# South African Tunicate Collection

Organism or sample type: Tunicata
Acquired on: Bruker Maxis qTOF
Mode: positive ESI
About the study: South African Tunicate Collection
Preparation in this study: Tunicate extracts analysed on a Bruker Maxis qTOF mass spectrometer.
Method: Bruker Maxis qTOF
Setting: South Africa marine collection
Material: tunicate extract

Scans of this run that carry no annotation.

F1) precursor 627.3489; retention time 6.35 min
picco 315.1294: 0.04
picco 317.1730: 0.13
picco 319.1541: 0.04
picco 333.1664: 1.00
picco 334.1725: 0.13
picco 335.1783: 0.11
picco 337.1059: 0.17
picco 338.1627: 0.05
picco 353.0812: 0.04
picco 559.2590: 0.05

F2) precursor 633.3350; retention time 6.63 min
picco 131.1068: 0.08
picco 166.9730: 0.09
picco 334.1696: 0.10
picco 337.0517: 0.08
picco 337.1052: 1.00
picco 338.1091: 0.37
picco 339.1048: 0.10
picco 339.1554: 0.20
picco 345.2080: 0.08
picco 613.3319: 0.08

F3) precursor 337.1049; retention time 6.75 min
picco 164.0845: 0.02
picco 193.1190: 0.02
picco 205.0845: 0.02
picco 220.1072: 0.03
picco 234.8155: 0.02
picco 293.1641: 0.02
picco 317.1734: 0.04
picco 335.1827: 0.36
picco 335.3019: 0.02
picco 337.1054: 1.00

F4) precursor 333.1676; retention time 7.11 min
picco 91.0539: 0.08
picco 147.0397: 0.07
picco 149.0588: 0.29
picco 187.1039: 0.06
picco 293.1068: 0.07
picco 314.2128: 0.10
picco 331.1946: 0.23
picco 331.2183: 0.11
picco 331.3196: 0.10
picco 333.1692: 1.00

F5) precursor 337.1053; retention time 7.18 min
picco 129.0679: 0.04
picco 138.1003: 0.03
picco 161.0970: 0.03
picco 165.0567: 0.03
picco 293.1666: 0.04
picco 301.1426: 0.04
picco 320.2934: 0.07
picco 335.1838: 0.10
picco 335.2921: 0.04
picco 337.1065: 1.00

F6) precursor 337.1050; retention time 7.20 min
picco 91.0727: 0.04
picco 133.0656: 0.06
picco 189.1655: 0.04
picco 281.2048: 0.04
picco 293.1712: 0.05
picco 324.2574: 0.04
picco 335.1818: 0.10
picco 335.2159: 0.04
picco 335.2613: 0.07
picco 337.1049: 1.00

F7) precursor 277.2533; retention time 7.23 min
picco 109.0999: 0.10
picco 135.0807: 0.09
picco 143.0802: 0.09
picco 165.0558: 0.11
picco 200.8700: 0.08
picco 224.1255: 0.13
picco 261.1762: 0.09
picco 275.1995: 0.26
picco 275.2440: 0.09
picco 277.2548: 1.00

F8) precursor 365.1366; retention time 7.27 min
picco 171.0997: 0.11
picco 256.1833: 0.07
picco 272.1464: 0.08
picco 327.1549: 0.08
picco 347.1746: 0.11
picco 347.2265: 0.08
picco 363.1854: 0.09
picco 363.2223: 0.17
picco 363.3069: 0.07
picco 365.1369: 1.00

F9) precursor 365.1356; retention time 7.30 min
picco 153.0868: 0.04
picco 168.1703: 0.04
picco 209.1591: 0.04
picco 219.1807: 0.03
picco 285.1291: 0.03
picco 343.1310: 0.03
picco 363.2609: 0.04
picco 365.1369: 1.00

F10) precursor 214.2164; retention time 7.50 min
picco 132.9615: 0.07
picco 156.1120: 0.07
picco 157.1060: 0.14
picco 158.9360: 0.07
picco 166.0916: 0.10
picco 172.0951: 0.08
picco 191.0956: 0.08
picco 212.0504: 0.10
picco 212.1785: 0.10
picco 214.2166: 1.00

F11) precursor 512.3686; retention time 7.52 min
picco 104.1057: 0.16
picco 109.0991: 0.12
picco 165.1154: 0.10
picco 184.0736: 0.23
picco 249.1841: 0.23
picco 281.2449: 0.31
picco 301.1406: 0.19
picco 375.2870: 0.11
picco 403.2317: 0.10
picco 512.3718: 1.00

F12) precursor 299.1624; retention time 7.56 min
picco 257.1530: 0.06
picco 257.2509: 0.02
picco 259.1703: 0.02
picco 275.1599: 0.02
picco 279.2310: 0.02
picco 282.2842: 0.02
picco 283.2838: 0.02
picco 297.1861: 0.03
picco 297.2355: 0.02
picco 299.1619: 1.00

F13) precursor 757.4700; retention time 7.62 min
picco 184.0744: 0.17
picco 284.1299: 0.06
picco 292.1645: 0.07
picco 339.2920: 0.09
picco 353.1708: 0.06
picco 365.1362: 0.06
picco 465.1914: 0.06
picco 502.2729: 0.10
picco 753.5167: 0.07
picco 757.4716: 1.00

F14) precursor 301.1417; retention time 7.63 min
picco 99.0049: 0.04
picco 102.0900: 0.04
picco 109.0989: 0.07
picco 204.1104: 0.04
picco 245.1151: 0.04
picco 259.1773: 0.08
picco 284.2067: 0.05
picco 290.1145: 0.04
picco 299.1619: 0.42
picco 301.1431: 1.00

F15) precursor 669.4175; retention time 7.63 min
picco 277.1598: 0.01
picco 337.1080: 0.02
picco 345.6573: 0.01
picco 361.2363: 0.02
picco 421.2440: 0.01
picco 445.2865: 0.01
picco 649.4443: 0.02
picco 665.4605: 0.02
picco 666.4680: 0.01
picco 669.4167: 1.00

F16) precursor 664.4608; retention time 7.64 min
picco 176.1707: 0.12
picco 184.0725: 0.14
picco 221.0499: 0.12
picco 233.1849: 0.14
picco 333.1639: 0.15
picco 337.1002: 0.23
picco 369.2104: 0.12
picco 561.6129: 0.13
picco 647.4335: 0.20
picco 664.4597: 1.00

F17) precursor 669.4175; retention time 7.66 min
picco 171.1413: 0.03
picco 241.8147: 0.04
picco 349.2268: 0.03
picco 359.1566: 0.03
picco 363.2486: 0.04
picco 365.1318: 0.06
picco 413.2572: 0.03
picco 495.2453: 0.03
picco 666.4691: 0.03
picco 669.4184: 1.00

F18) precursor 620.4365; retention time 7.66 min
picco 133.0850: 0.11
picco 149.0960: 0.13
picco 184.0739: 0.20
picco 233.1898: 0.12
picco 234.1959: 0.14
picco 337.0990: 0.13
picco 365.1386: 0.32
picco 603.4068: 0.35
picco 604.4086: 0.13
picco 620.4337: 1.00

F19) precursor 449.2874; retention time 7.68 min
picco 142.0636: 0.03
picco 156.0769: 0.02
picco 186.0871: 0.03
picco 195.0969: 0.02
picco 234.1144: 0.02
picco 270.0800: 0.02
picco 275.1434: 0.02
picco 277.1587: 0.02
picco 337.1624: 0.04
picco 449.2883: 1.00

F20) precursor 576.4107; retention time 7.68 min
picco 233.1867: 0.14
picco 299.1990: 0.18
picco 301.1427: 0.83
picco 302.1444: 0.23
picco 317.2067: 0.26
picco 321.2463: 0.18
picco 365.1360: 0.36
picco 559.3825: 0.50
picco 573.3417: 0.18
picco 576.4101: 1.00

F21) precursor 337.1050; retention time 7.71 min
picco 107.0848: 0.08
picco 112.0801: 0.07
picco 149.1336: 0.06
picco 247.0163: 0.09
picco 293.1660: 0.12
picco 299.1602: 0.07
picco 316.2459: 0.09
picco 335.1228: 0.12
picco 335.2511: 0.14
picco 337.1036: 1.00

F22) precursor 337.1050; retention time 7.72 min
picco 149.0990: 0.09
picco 163.1201: 0.07
picco 221.1168: 0.09
picco 278.0709: 0.08
picco 299.1649: 0.16
picco 307.1908: 0.08
picco 317.1736: 0.13
picco 335.1258: 0.20
picco 335.1859: 0.08
picco 337.1039: 1.00

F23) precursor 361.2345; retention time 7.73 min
picco 105.0326: 0.28
picco 159.0775: 0.09
picco 163.0748: 1.00
picco 164.0781: 0.15
picco 164.1072: 0.10
picco 186.1109: 0.10
picco 300.1693: 0.10
picco 343.2121: 0.09
picco 359.2182: 0.12
picco 361.2370: 0.69

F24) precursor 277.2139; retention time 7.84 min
picco 121.0286: 0.08
picco 149.0234: 1.00
picco 150.0244: 0.05
picco 153.1083: 0.03
picco 167.0339: 0.05
picco 203.1030: 0.04
picco 259.1013: 0.04
picco 261.2461: 0.05
picco 275.1997: 0.06
picco 277.2167: 0.11

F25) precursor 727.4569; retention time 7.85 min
picco 119.9984: 0.09
picco 233.1511: 0.08
picco 337.0990: 0.08
picco 347.1860: 0.08
picco 396.2844: 0.07
picco 421.2319: 0.06
picco 449.1572: 0.06
picco 504.1818: 0.08
picco 589.2578: 0.09
picco 727.4598: 1.00

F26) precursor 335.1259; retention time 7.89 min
picco 105.0755: 0.03
picco 161.0945: 0.03
picco 190.9059: 0.03
picco 245.2274: 0.04
picco 259.1782: 0.03
picco 303.1644: 0.03
picco 333.1658: 0.21
picco 333.2413: 0.06
picco 333.3257: 0.04
picco 335.1252: 1.00

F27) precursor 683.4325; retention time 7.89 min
picco 243.1126: 0.07
picco 313.0714: 0.08
picco 317.1703: 0.10
picco 333.1638: 0.09
picco 365.1419: 0.11
picco 371.1720: 0.08
picco 398.7650: 0.08
picco 420.1688: 0.08
picco 531.3821: 0.08
picco 683.4319: 1.00

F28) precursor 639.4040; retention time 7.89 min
picco 273.1023: 0.08
picco 313.1383: 0.07
picco 327.2528: 0.06
picco 359.2147: 0.06
picco 365.1425: 0.18
picco 373.1955: 0.09
picco 485.2809: 0.07
picco 538.2950: 0.07
picco 636.4229: 0.10
picco 639.4083: 1.00

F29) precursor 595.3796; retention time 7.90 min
picco 184.0735: 0.12
picco 283.2243: 0.36
picco 284.2285: 0.10
picco 317.2476: 0.19
picco 321.2401: 0.10
picco 335.1242: 0.25
picco 336.1274: 0.09
picco 337.1004: 0.13
picco 468.3147: 0.10
picco 595.3813: 1.00

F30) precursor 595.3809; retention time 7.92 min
picco 184.0709: 0.14
picco 243.1174: 0.10
picco 283.2227: 0.17
picco 301.1415: 0.21
picco 317.1260: 0.12
picco 319.2244: 0.09
picco 421.2333: 0.08
picco 592.3515: 0.14
picco 593.3604: 0.10
picco 595.3795: 1.00
